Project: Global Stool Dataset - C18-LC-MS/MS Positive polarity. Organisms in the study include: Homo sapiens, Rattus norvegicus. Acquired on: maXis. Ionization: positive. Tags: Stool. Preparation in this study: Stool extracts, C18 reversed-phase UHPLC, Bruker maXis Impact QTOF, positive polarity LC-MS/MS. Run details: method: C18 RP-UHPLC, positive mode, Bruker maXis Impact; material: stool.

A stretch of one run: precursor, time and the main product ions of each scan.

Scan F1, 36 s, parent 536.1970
> 97.029; 54
> 143.069; 69
> 148.039; 42
> 160.039; 65
> 166.049; 196
> 178.049; 107
> 190.049; 56
> 202.049; 55
> 208.060; 84
> 244.060; 32
> 262.071; 104
> 280.080; 217
> 298.093; 1000
> 299.094; 149

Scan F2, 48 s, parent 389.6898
> 110.071; 1000
> 129.104; 268
> 143.118; 290
> 147.111; 313
> 164.104; 275
> 196.093; 264
> 199.107; 344
> 212.123; 262
> 215.138; 631
> 221.102; 317
> 227.101; 341
> 228.203; 288
> 239.112; 250
> 244.166; 475
> 309.184; 307
> 355.186; 530
> 387.192; 305
> 387.291; 295

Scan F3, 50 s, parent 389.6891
> 110.070; 1000
> 120.079; 380
> 129.102; 435
> 143.116; 318
> 147.112; 322
> 150.090; 364
> 184.069; 392
> 188.069; 368
> 197.127; 502
> 201.122; 438
> 215.139; 624
> 229.153; 339
> 230.136; 682
> 244.164; 790
> 309.179; 493
> 355.186; 582
> 371.123; 321
> 387.296; 385

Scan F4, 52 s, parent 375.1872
> 102.054; 492
> 132.101; 495
> 136.038; 618
> 146.059; 448
> 157.059; 725
> 164.032; 439
> 166.051; 417
> 169.060; 589
> 171.076; 413
> 181.059; 780
> 188.071; 1000
> 197.130; 570
> 199.071; 436
> 209.055; 455
> 216.097; 571
> 226.082; 507
> 262.072; 509
> 281.110; 500

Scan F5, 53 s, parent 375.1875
> 102.055; 545
> 136.040; 494
> 139.049; 420
> 146.058; 406
> 157.061; 551
> 166.050; 492
> 171.075; 567
> 181.060; 1000
> 185.055; 571
> 188.070; 881
> 197.127; 398
> 199.071; 990
> 209.058; 565
> 216.096; 568
> 243.133; 537
> 244.093; 492
> 262.070; 831
> 277.117; 446

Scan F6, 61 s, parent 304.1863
> 100.076; 62
> 118.064; 126
> 132.080; 66
> 134.060; 204
> 143.071; 41
> 144.080; 171
> 145.097; 114
> 146.060; 577
> 147.063; 68
> 152.070; 186
> 159.091; 99
> 170.062; 60
> 187.143; 54
> 188.016; 45
> 188.070; 1000
> 189.074; 174
> 205.096; 112
> 233.149; 57

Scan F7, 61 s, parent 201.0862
> 110.069; 69
> 115.054; 315
> 117.057; 280
> 118.066; 854
> 119.070; 71
> 130.065; 334
> 131.072; 86
> 132.080; 120
> 140.050; 71
> 142.063; 338
> 143.073; 903
> 144.080; 423
> 146.059; 1000
> 155.057; 74
> 159.094; 127
> 160.076; 111
> 170.060; 237
> 188.069; 186

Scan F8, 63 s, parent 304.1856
> 100.076; 94
> 110.063; 49
> 118.065; 131
> 132.080; 112
> 132.101; 66
> 134.060; 229
> 144.080; 232
> 145.096; 115
> 146.060; 820
> 147.064; 67
> 152.070; 253
> 159.091; 106
> 170.059; 80
> 173.092; 75
> 187.145; 52
> 188.070; 1000
> 189.073; 119
> 205.098; 103

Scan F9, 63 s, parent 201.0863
> 77.021; 59
> 115.054; 299
> 117.059; 107
> 117.069; 127
> 118.064; 1000
> 120.077; 95
> 130.066; 508
> 132.081; 349
> 138.035; 69
> 142.064; 356
> 143.072; 647
> 144.080; 420
> 146.059; 981
> 155.062; 112
> 159.091; 364
> 160.993; 60
> 170.061; 271
> 188.070; 332

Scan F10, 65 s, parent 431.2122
> 110.071; 95
> 116.071; 286
> 141.100; 106
> 146.059; 211
> 156.081; 100
> 183.113; 85
> 185.161; 123
> 187.107; 87
> 188.070; 355
> 189.074; 171
> 201.123; 429
> 202.128; 121
> 203.102; 1000
> 205.096; 121
> 214.157; 73
> 215.142; 94
> 229.155; 238
> 415.151; 85

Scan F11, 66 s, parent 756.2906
> 97.027; 69
> 127.072; 55
> 143.070; 149
> 154.047; 41
> 166.051; 93
> 178.046; 64
> 188.071; 61
> 203.093; 74
> 214.053; 38
> 220.062; 64
> 232.062; 37
> 244.059; 57
> 262.069; 94
> 280.081; 110
> 298.092; 1000
> 299.096; 191
> 316.102; 86
> 518.185; 65

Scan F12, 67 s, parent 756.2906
> 143.071; 115
> 144.070; 32
> 160.040; 57
> 166.049; 80
> 178.050; 42
> 185.078; 43
> 188.067; 44
> 196.060; 38
> 208.061; 45
> 232.062; 57
> 244.060; 44
> 262.071; 113
> 280.080; 116
> 298.091; 1000
> 299.094; 218
> 316.101; 87
> 518.184; 56
> 519.182; 35
